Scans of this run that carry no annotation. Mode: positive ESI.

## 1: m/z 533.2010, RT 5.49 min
77.0386 1
89.0579 2
99.0810 2
105.0334 49
106.0370 3
117.0012 2
149.0599 5
160.9918 10
161.9974 1
163.0766 29
164.0798 3
179.0014 12
197.0130 12
215.0225 9
299.1375 1
301.1112 19
302.1122 3
319.0506 2
362.1283 100
363.1314 8
364.1245 2
381.1046 2
399.1137 6
400.1140 2
503.1397 12
504.1418 5
505.1434 1
521.1454 4
522.1491 2

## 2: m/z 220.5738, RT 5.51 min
77.0421 4
79.0545 3
81.0350 2
88.9512 3
91.0539 2
95.0490 9
95.0884 2
99.0452 2
99.0767 2
104.9867 2
105.0341 100
106.0351 5
115.0081 2
123.0776 2
147.9743 2
151.1156 2
154.9965 2
158.9799 6
160.9939 16
161.9984 3
163.0071 2
163.0792 16
168.9923 5
178.0040 3
179.0022 7
180.0009 2
181.0205 3
185.0468 2
195.0343 3
197.0133 23
198.0164 2
198.1918 3
201.0117 4
202.0179 3
215.0230 21
217.0220 2

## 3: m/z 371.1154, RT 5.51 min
77.0389 4
78.0429 1
91.0525 1
95.0496 3
105.0336 100
106.0362 6
158.9760 1
163.0763 57
164.0799 5
165.0005 2
194.0216 1
249.0353 1
253.0103 1
293.0316 2
295.0503 1
311.0619 3
313.0597 3
314.0718 1
341.0308 4
357.0376 1

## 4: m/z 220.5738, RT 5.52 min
77.0391 8
79.0504 3
81.0329 3
88.9653 4
91.0526 3
105.0338 100
106.0369 11
106.9443 2
107.0386 2
116.0359 4
126.9813 4
127.1056 2
132.9708 6
147.9825 3
148.9744 3
154.0010 4
154.9828 3
157.0597 5
160.9899 7
163.0761 23
165.9910 3
167.0020 5
179.0023 18
180.0040 5
182.9739 3
191.0032 4
197.0119 23
197.9977 3
198.0537 4
199.0133 5
209.0248 5
209.0669 8
213.9829 3
215.0241 24
216.0287 3
218.0657 4

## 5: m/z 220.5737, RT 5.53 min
77.0395 6
95.0501 3
97.0982 2
105.0337 100
106.0374 9
112.9958 1
116.9993 3
123.0188 1
128.9747 2
131.0024 1
136.9697 2
137.9755 2
144.9579 1
147.9791 1
150.9862 2
153.9912 3
160.9878 5
163.0747 17
164.0734 1
165.0219 3
168.0218 1
168.9634 1
169.9900 1
170.9727 1
179.0015 9
180.0043 4
182.9774 2
185.0286 2
197.0154 13
199.0166 1
209.0618 7
212.9438 1
212.9836 1
214.9978 2
215.0235 13
217.0346 3

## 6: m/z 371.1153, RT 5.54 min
77.0360 3
83.0850 3
93.0679 2
95.0849 4
97.1007 3
105.0332 100
106.0364 14
128.9794 2
131.0035 3
131.1108 2
135.9849 2
163.0772 46
164.0791 12
172.9911 2
179.0121 3
186.9899 2
202.0055 2
215.9845 2
221.0032 3
229.0875 3
241.0124 3
254.1564 2
285.2168 2
293.0471 2
295.0311 2
311.0503 2
313.0567 7
331.2937 2
335.2895 3
337.2214 2
341.0292 4
353.1726 2
355.1948 2
360.3703 2
361.1752 2
369.2493 3

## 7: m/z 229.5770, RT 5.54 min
83.0857 6
95.0487 4
103.0235 5
105.0341 100
106.0371 4
106.8511 2
106.8875 3
107.0593 4
113.0562 3
114.9392 4
115.9631 4
123.0459 4
125.0736 5
133.0032 3
134.0316 5
153.9676 4
160.9915 21
163.0724 14
167.0398 5
167.9612 4
178.9426 3
179.0028 48
180.1853 2
197.0110 32
209.0650 17
213.1832 2
215.0233 27
218.0720 9
227.0981 5

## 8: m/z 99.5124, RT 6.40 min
77.9983 11
78.9982 9
80.9762 5
83.9915 9
87.0027 10
88.0009 17
93.0010 11
96.0055 9
97.0096 100
98.0040 26

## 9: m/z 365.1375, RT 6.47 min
102.0928 2
109.0976 2
113.1294 3
116.9717 2
116.9890 2
118.0846 3
141.1670 3
142.9990 3
145.0787 2
151.0998 8
154.9900 3
156.9818 4
158.9897 2
167.2110 2
169.0573 2
174.9876 4
178.9880 2
185.0120 2
189.0052 5
197.2144 2
201.1547 2
213.0163 2
239.0659 2
243.1093 3
277.1289 3
302.8329 2
303.1485 5
321.1563 11
322.1592 3
339.1748 9
344.1661 2
346.1743 2
347.2013 3
362.1873 2
363.3195 2
365.1399 100

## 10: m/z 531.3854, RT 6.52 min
119.0191 2
120.9660 3
121.0664 2
123.0404 2
123.0768 3
133.0850 2
135.1169 5
147.1179 2
148.9379 3
177.1280 3
184.0708 3
188.9759 2
203.0239 2
204.0887 2
213.1105 2
242.2002 2
243.1757 3
250.9473 2
265.0543 3
273.9532 2
292.2604 2
334.1879 2
339.2263 3
349.2486 2
351.1457 3
393.2956 2
400.1577 2
409.2947 2
419.2408 3
468.4346 2
484.7943 2
488.3790 3
514.5577 3
529.3231 5
529.3678 5
531.3881 100

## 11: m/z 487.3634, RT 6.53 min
113.0955 4
115.0774 2
117.0671 3
125.1358 2
128.1169 2
155.1823 2
161.0607 2
164.0625 2
167.1230 2
171.0648 2
187.1626 3
188.0706 2
189.1301 2
193.0317 2
193.0501 3
197.1243 2
199.1079 2
199.1497 3
268.9420 2
271.2148 2
283.1732 2
285.2231 2
313.2732 4
314.9146 2
315.2916 2
330.2580 2
337.0668 2
354.7317 2
372.2967 2
421.7784 2
446.0821 3
462.2740 3
484.4116 2
485.1121 15
485.3315 2
487.3629 100

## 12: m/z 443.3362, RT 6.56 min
81.0687 5
83.0460 4
87.0438 6
121.1023 5
131.0488 5
135.9763 5
136.0777 5
147.1168 8
149.0584 6
149.1322 7
161.9385 5
163.9940 4
169.1018 5
177.1677 4
181.0057 4
193.0856 7
201.1658 4
203.1616 5
231.0381 4
241.0684 5
245.1723 4
279.2107 6
286.2585 4
312.1255 4
325.1080 4
327.1940 7
358.9985 4
369.2181 4
376.1921 5
379.2268 5
381.3356 8
424.3533 4
426.2798 4
427.3742 5
441.3268 5
443.3354 100

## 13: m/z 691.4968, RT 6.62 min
97.0562 4
122.9503 5
129.0688 7
133.0863 4
137.0984 4
146.0606 5
150.0539 4
157.0997 4
157.9751 4
161.0987 6
179.1032 4
233.1310 4
236.9923 4
260.1493 5
261.1514 4
274.1506 5
280.0904 4
301.0189 6
342.9827 6
409.1920 4
417.2414 4
419.2926 4
432.7298 4
451.2345 5
451.2710 11
537.9288 4
604.8240 4
616.3879 4
632.5929 4
644.5830 5
646.4228 4
662.9741 5
677.4712 4
689.4874 7
689.5352 5
691.4932 100

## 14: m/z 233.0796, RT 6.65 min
82.0664 19
95.0494 12
117.9598 13
133.9288 13
138.9651 9
141.0223 6
167.9569 13
187.0017 9
188.0892 9
190.0006 5
191.0904 12
206.0092 18
215.8862 10
233.0821 100

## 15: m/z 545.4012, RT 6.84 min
89.0596 3
95.0824 3
105.0216 3
127.0771 3
128.1068 2
131.0033 2
150.9904 2
159.0625 3
171.0289 2
197.1323 3
204.9197 3
217.0504 3
233.8542 3
234.1957 3
262.1172 3
263.0485 3
273.1489 3
307.2724 5
319.1084 6
321.1162 3
324.9237 3
359.2017 4
374.0309 3
375.1700 8
383.2948 3
431.2123 4
431.2425 7
476.1974 3
484.8131 3
487.2610 3
487.3043 4
488.2987 5
523.2239 3
534.5753 3
541.9550 3
545.4055 100

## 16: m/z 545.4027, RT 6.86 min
85.0981 2
89.0559 3
94.0733 2
95.0844 2
113.1360 2
123.0434 2
125.1002 2
127.1480 2
133.0822 4
134.9763 2
151.1163 3
165.0679 2
175.1130 2
181.0641 3
191.1082 3
227.1588 2
263.0464 13
286.2738 2
307.2179 2
307.2527 4
310.0983 2
321.1174 2
327.7685 2
347.1937 3
363.1261 2
363.2523 3
375.1684 6
426.3408 2
431.2433 9
455.2089 3
481.8195 2
487.3009 10
510.4129 3
537.3373 2
543.8733 2
545.4047 100

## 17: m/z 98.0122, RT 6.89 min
85.0284 9
88.0046 100
92.9447 22

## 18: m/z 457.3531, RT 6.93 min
83.0227 7
85.1014 8
121.1033 14
123.0410 7
130.0759 8
135.1142 8
137.0518 12
149.0969 8
153.0920 7
157.1005 7
165.0988 7
175.1545 8
181.1194 9
186.0201 7
191.1400 9
197.0798 6
203.1379 7
208.1366 7
215.1326 10
227.1855 7
252.1955 8
261.1885 7
283.2740 8
303.2274 7
312.1997 7
322.9188 7
337.1245 11
347.3014 7
379.9857 7
383.3338 7
401.3452 8
408.8660 10
410.3425 7
439.3251 14
454.3116 9
457.3492 100

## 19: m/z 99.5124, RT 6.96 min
76.9332 8
81.0283 5
88.0047 81
89.0034 9
96.0121 8
96.9692 6
97.0091 100
98.0089 21

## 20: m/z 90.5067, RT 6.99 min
76.5169 48
85.0216 100
88.0054 92
88.5082 49

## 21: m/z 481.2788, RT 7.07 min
83.0855 7
84.0794 7
109.0947 5
115.9618 6
121.0644 8
123.1164 6
145.1017 6
159.1168 5
161.0888 6
186.0157 5
187.0573 5
192.9854 5
198.8737 8
201.0565 7
207.1073 5
220.1653 5
221.1563 5
223.0943 7
233.1602 7
249.9930 5
269.2183 5
319.0780 5
319.2565 5
335.9235 8
344.2227 5
345.2874 7
351.1786 5
375.0467 9
375.1893 5
406.9834 5
419.2048 6
419.3149 5
461.3622 6
478.2882 11
479.3648 5
481.2773 100

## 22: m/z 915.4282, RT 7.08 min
164.9596 6
167.9390 7
175.9904 9
179.0660 10
185.9520 24
212.9158 19
215.9687 6
227.9286 9
228.9088 14
229.9226 55
230.9232 9
232.9205 10
233.9802 6
237.9518 6
238.9551 8
245.9385 16
246.9181 20
247.9334 46
248.9196 21
250.9116 9
259.0357 13
259.9352 8
266.9311 7
268.9225 11
299.9308 6
315.0939 8
319.9346 12
320.9153 12
321.9303 38
453.9590 6
545.2469 9
601.3109 100
602.3167 38
603.3141 21
677.9835 18
789.9993 23

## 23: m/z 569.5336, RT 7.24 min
79.0541 6
87.0264 6
103.0565 6
108.0901 6
122.0690 4
123.0405 8
129.0768 5
131.0679 4
141.0906 5
153.0177 6
155.0491 5
175.1308 4
181.0998 5
197.0746 4
211.9607 6
221.1107 5
235.1325 6
240.0032 5
249.8799 5
261.2580 5
265.1459 5
283.2782 12
311.3029 5
317.2552 5
322.2085 5
329.2087 5
395.2213 6
453.9726 5
502.0471 7
536.9896 8
550.0322 6
559.3083 5
566.5677 6
567.2587 6
567.3911 5
569.5362 100

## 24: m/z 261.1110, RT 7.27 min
97.1003 9
119.9539 5
139.9909 10
151.9430 11
155.0003 6
164.9801 5
178.0133 6
187.1505 6
192.8772 11
195.8779 8
197.0063 9
200.1181 10
201.1299 7
205.0039 7
207.9791 9
217.0436 8
218.8789 8
225.9594 9
231.8841 9
233.1684 9
236.8908 16
238.9147 9
239.8840 6
246.9048 7
249.9193 12
251.9218 7
261.1099 100

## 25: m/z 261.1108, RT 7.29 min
85.0974 14
85.9657 10
116.9713 15
125.0987 9
136.9735 9
142.0011 9
148.9734 12
152.9867 8
156.0249 11
169.0110 6
173.0109 8
194.0099 10
210.8791 7
212.8831 19
219.8878 6
233.8963 10
235.8943 9
236.8922 6
242.1072 11
243.8833 5
244.9128 15
253.9083 8
259.1483 13
261.1111 100

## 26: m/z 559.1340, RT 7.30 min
79.0534 7
86.0968 7
95.0843 7
133.0846 7
135.0114 7
153.0917 7
159.1148 8
177.1617 7
181.0911 9
199.9372 7
205.0215 7
208.0338 7
224.0708 12
225.0427 19
225.0636 15
227.0432 18
227.1277 7
229.0138 8
253.1106 7
270.9749 7
271.7788 7
283.0295 6
283.2577 7
287.0145 10
300.0638 11
301.0581 12
301.1757 11
320.8152 7
355.0706 12
357.0628 7
362.7222 8
368.2352 7
371.1158 7
373.0927 7
432.0924 7
559.1296 100

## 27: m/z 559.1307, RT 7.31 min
75.0434 5
87.0439 5
93.0692 5
100.0757 6
121.1049 5
133.0986 4
141.1218 8
162.9038 5
166.1594 5
194.0722 7
207.0338 5
209.0341 6
209.1546 5
225.0443 11
227.0334 5
227.1742 6
231.0567 5
231.1379 5
250.0234 7
267.0241 6
283.0518 5
335.1821 5
353.1631 5
355.0733 9
358.2426 5
365.3185 6
373.1030 8
440.3098 5
537.6865 5
539.1888 5
539.3521 9
539.3997 5
540.3976 6
555.5706 5
557.4158 7
559.1281 100

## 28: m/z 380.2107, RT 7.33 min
111.0816 19
122.9726 25
128.9875 22
131.0005 47
140.9855 33
142.9817 39
145.0161 28
150.9800 39
155.0399 17
159.1164 17
165.9874 17
171.0343 32
174.9928 28
176.9912 26
183.0714 17
185.0092 42
186.0140 16
187.0565 18
189.0085 98
191.0348 18
193.0476 19
195.0668 23
199.0016 40
199.0259 48
203.0230 20
207.0028 20
223.1025 31
237.1204 27
241.0705 24
335.1782 17
337.1662 25
338.1748 31
339.1806 90
341.1806 84
357.1941 100
359.1820 42

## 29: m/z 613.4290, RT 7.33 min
95.0840 3
99.0811 3
111.0800 4
119.0865 3
121.1019 5
137.0596 4
158.9802 3
164.9992 4
169.1037 4
171.1153 3
173.9334 5
178.9988 3
191.0017 3
199.0859 3
223.1665 3
231.0705 3
237.0108 3
263.1812 3
279.0578 3
289.1169 3
293.2075 3
299.1392 4
350.7271 3
356.0522 4
361.2267 3
365.1343 3
437.3583 3
442.2715 3
459.1169 3
555.2285 5
571.2545 3
595.5291 3
610.3148 4
610.3844 6
611.3959 5
613.4304 100

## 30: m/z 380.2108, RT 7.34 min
84.9570 14
116.9878 13
122.9684 17
130.9985 10
144.9968 10
150.9831 15
152.9985 13
154.9634 11
154.9981 22
167.0013 14
170.9989 12
172.9906 18
176.9844 18
178.1075 11
179.0122 16
181.0269 12
181.0548 15
185.0121 57
189.0085 62
190.9959 17
193.0035 12
195.0713 11
199.0268 31
201.0044 13
203.0237 23
217.0401 13
271.0951 10
335.1530 11
337.1674 42
339.1827 41
340.1827 11
341.1799 13
357.1986 100
359.2005 10
360.1873 11
365.2642 11

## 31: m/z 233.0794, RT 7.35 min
76.9352 12
89.9068 13
114.9676 5
137.9635 10
143.0093 10
148.0616 15
151.9445 14
174.0929 7
179.9153 8
191.9337 10
227.0361 11
233.0787 100

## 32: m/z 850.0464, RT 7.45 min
123.0396 11
168.1492 7
175.1475 10
183.1037 9
207.9173 8
209.1324 7
225.9313 7
227.9265 12
230.9918 8
236.9637 9
250.9220 9
269.9470 9
282.1396 7
289.1854 8
298.9048 7
305.1433 9
374.7076 8
381.1932 12
382.9837 7
409.9954 8
461.9015 9
480.8093 9
491.3133 9
573.7608 7
594.0472 8
650.4438 7
669.6507 9
675.9660 12
676.9881 15
677.9452 8
712.5489 10
768.0252 7
776.5959 7
808.0060 100
808.9997 32
850.0493 9

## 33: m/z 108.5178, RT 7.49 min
76.9301 24
81.0716 44
97.0092 100
97.1331 11
98.0114 69
106.0146 51
107.0141 72

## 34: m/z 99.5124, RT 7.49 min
78.9973 3
79.9973 3
83.0487 2
88.0046 28
97.0096 100
97.9366 4
98.0078 15

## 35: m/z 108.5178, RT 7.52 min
78.9992 6
89.0027 20
92.9510 15
96.0105 21
97.0093 100
98.0098 39
102.0203 15
106.0138 44

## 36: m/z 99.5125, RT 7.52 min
78.9988 37
84.0002 8
84.9371 8
88.0041 95
89.0012 13
91.0075 9
91.9029 7
97.0095 100
97.9571 5
98.0076 42

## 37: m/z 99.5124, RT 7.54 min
78.0039 3
78.9976 12
79.9966 2
81.9888 3
83.9974 2
84.9966 3
87.9634 4
88.0042 32
89.0025 11
94.9442 3
97.0094 100
98.0080 21

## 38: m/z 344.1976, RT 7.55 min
83.0732 7
105.0341 40
105.0685 11
106.0370 7
110.0212 5
119.0900 6
123.1186 9
133.0992 4
145.1006 6
145.9575 11
149.9431 11
151.1498 7
154.0448 6
156.0793 8
163.0775 100
164.0782 6
165.0508 5
175.1553 6
176.9586 5
177.1271 6
207.0136 13
211.9841 5
219.2092 6
225.0705 7
232.0506 5
232.8609 6
245.1858 4
261.8936 6
274.2798 8
283.1682 7
297.8955 8
301.9005 6
302.9005 5
322.9073 8
325.2051 7
329.1746 6

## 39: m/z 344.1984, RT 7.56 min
79.0004 7
81.0654 7
95.0847 13
99.0791 9
104.9761 7
105.0333 43
105.0687 9
115.9881 6
116.9465 8
141.0948 10
144.9599 12
152.9683 7
156.0790 8
163.0412 10
163.0771 100
164.0784 14
174.9727 7
176.9696 45
178.9643 18
179.1915 11
180.9639 7
196.0144 7
206.9806 10
210.0336 9
217.0712 13
235.8999 7
236.9870 13
285.2896 10
293.2266 7
297.8953 7
298.2909 9
307.1880 7
315.2345 7
325.3096 8
327.1711 8
342.2548 8

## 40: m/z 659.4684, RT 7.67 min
81.0325 40
87.0433 16
108.0852 35
117.0910 50
132.0392 19
149.0635 23
157.0996 20
175.1348 30
186.1246 100
206.9749 16
209.0770 14
212.0941 18
214.1501 15
221.1581 14
244.1637 19
255.1564 15
273.1794 16
282.2837 17
311.2184 17
331.2043 18
338.1141 16
389.2565 42
397.2406 15
403.0579 21
415.3099 15
423.1642 17
430.2951 15
440.7126 15
456.2960 16
462.1116 17
503.3234 30
505.3365 27
545.3624 22
578.4907 16
643.1816 15
657.4658 22

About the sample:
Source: Homo sapiens
MS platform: maXis
Study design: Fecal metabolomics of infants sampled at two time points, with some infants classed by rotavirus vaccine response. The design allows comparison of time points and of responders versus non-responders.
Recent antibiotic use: Never
Material: stool
Extract: ethanol extraction
Clinical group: rotavirus vaccine responder
Dataset: CMI - UVA Fecal Metabolomics 10.11.2018
